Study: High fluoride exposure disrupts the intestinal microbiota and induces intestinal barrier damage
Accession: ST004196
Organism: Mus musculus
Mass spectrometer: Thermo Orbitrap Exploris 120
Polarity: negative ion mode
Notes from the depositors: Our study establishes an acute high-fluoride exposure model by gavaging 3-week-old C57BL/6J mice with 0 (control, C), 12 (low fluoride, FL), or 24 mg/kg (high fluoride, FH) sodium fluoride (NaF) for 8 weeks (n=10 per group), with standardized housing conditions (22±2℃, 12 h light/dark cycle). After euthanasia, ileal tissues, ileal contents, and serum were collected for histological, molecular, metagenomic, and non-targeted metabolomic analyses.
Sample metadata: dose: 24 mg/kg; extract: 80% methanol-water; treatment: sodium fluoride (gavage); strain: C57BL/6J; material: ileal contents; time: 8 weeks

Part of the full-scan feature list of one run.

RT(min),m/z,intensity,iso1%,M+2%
0.01,89.0243,2.9e6,-,-
0.02,88.9879,1.2e6,-,-
0.14,88.9879,1.2e6,-,-
0.14,146.9383,1.7e6,-,-
0.26,88.9879,1.2e6,-,-
0.28,117.0191,4.1e5,-,-
0.28,75.0086,1.6e6,-,-
0.29,146.9383,1.7e6,-,-
0.29,112.9854,5.6e5,-,-
0.32,89.0243,3.0e6,-,-
0.33,88.9879,1.3e6,-,-
0.34,146.9383,1.7e6,-,-
0.35,88.9879,1.6e6,-,-
0.40,88.9879,1.4e6,-,-
0.40,146.9383,1.7e6,-,-
0.42,117.0191,4.5e5,-,-
0.43,89.0243,3.0e6,-,-
0.47,146.9383,1.7e6,-,-
0.49,75.0086,1.5e6,-,-
0.49,294.8795,6.1e5,-,-
0.50,304.9079,3.1e6,18,-
0.50,148.9494,1.1e6,15,40
0.50,275.9054,8.4e5,14,-
0.50,170.8329,8.0e5,-,-
0.50,172.8299,5.1e5,-,-
0.50,168.8359,4.6e5,-,-
0.51,419.8894,5.8e5,-,-
0.51,265.9276,4.9e5,-,-
0.51,504.8733,3.7e5,-,-
0.51,376.9094,1.4e6,36,55
0.51,420.8875,7.9e5,38,37
0.52,312.9023,1.1e6,-,-
0.52,673.8897,1.0e6,69,35
0.52,389.8854,6.9e5,-,-
0.52,701.8851,6.9e5,-,-
0.52,426.8821,6.8e5,-,-
0.52,788.8717,6.2e5,51,-
0.52,559.9108,6.2e5,-,-
0.52,700.8847,5.3e5,-,-
0.52,588.4037,4.5e5,-,-
0.52,474.9219,2.8e6,45,-
0.52,588.9029,2.7e6,57,-
0.52,473.9249,2.6e6,-,-
0.52,587.9052,2.2e6,-,-
0.52,730.8784,2.1e6,59,36
0.52,616.8980,2.0e6,57,31
0.52,418.8889,1.7e6,-,-
0.52,728.8790,1.2e6,-,-
0.52,558.9095,9.0e5,-,-
0.52,306.9069,7.5e5,-,-
0.52,844.8590,6.8e5,58,-
0.52,845.8585,6.8e5,65,33
0.52,428.8793,5.9e5,40,57
0.52,314.8990,5.8e5,34,66
0.52,843.8606,5.7e5,-,-
0.52,358.9433,5.1e5,-,-
0.52,860.8363,4.4e5,71,76
0.52,786.8699,4.2e5,72,-
0.52,644.8937,3.9e5,62,-
0.52,616.3988,3.8e5,-,-
0.53,586.9041,2.7e6,-,-
0.53,130.9833,2.0e6,14,15
0.53,614.8988,1.9e6,-,-
0.53,615.8999,1.6e6,-,-
0.53,729.8797,1.6e6,-,-
0.53,602.8796,1.5e6,52,57
0.53,289.9486,1.3e6,29,-
0.53,746.8549,9.3e5,45,37
0.53,672.8895,8.2e5,88,-
0.53,560.9085,7.5e5,56,33
0.53,744.8558,7.4e5,-,-
0.53,738.3677,6.8e5,94,-
0.53,730.3794,6.8e5,-,-
0.53,731.3794,6.2e5,46,-
0.53,266.9239,5.6e5,-,-
0.53,787.8708,5.4e5,-,-
0.53,682.3779,5.3e5,-,-
0.53,672.3893,4.5e5,-,-
0.53,975.8184,4.3e5,-,-
0.53,795.3582,3.9e5,93,-
0.53,680.3786,3.7e5,-,-
0.53,244.9635,1.8e6,27,33
0.53,532.8711,1.0e6,38,63
0.53,630.8759,8.6e5,-,-
0.53,745.8571,7.8e5,-,-
0.53,632.8755,6.9e5,59,-
0.53,631.8764,6.6e5,-,-
0.53,540.8979,5.4e5,54,73
0.53,520.8910,5.4e5,-,-
0.53,674.3894,5.3e5,56,-
0.53,681.3779,5.2e5,-,-
0.53,488.9007,4.7e5,47,-
0.53,688.8659,3.8e5,58,-
0.53,609.8906,3.7e5,70,-
0.54,276.9525,1.7e6,-,-
0.54,406.9088,5.2e5,-,-
0.54,714.9983,5.1e5,-,-
0.54,175.9684,3.9e5,-,-
0.54,487.0383,3.1e6,45,45
0.54,373.0579,3.1e6,33,28
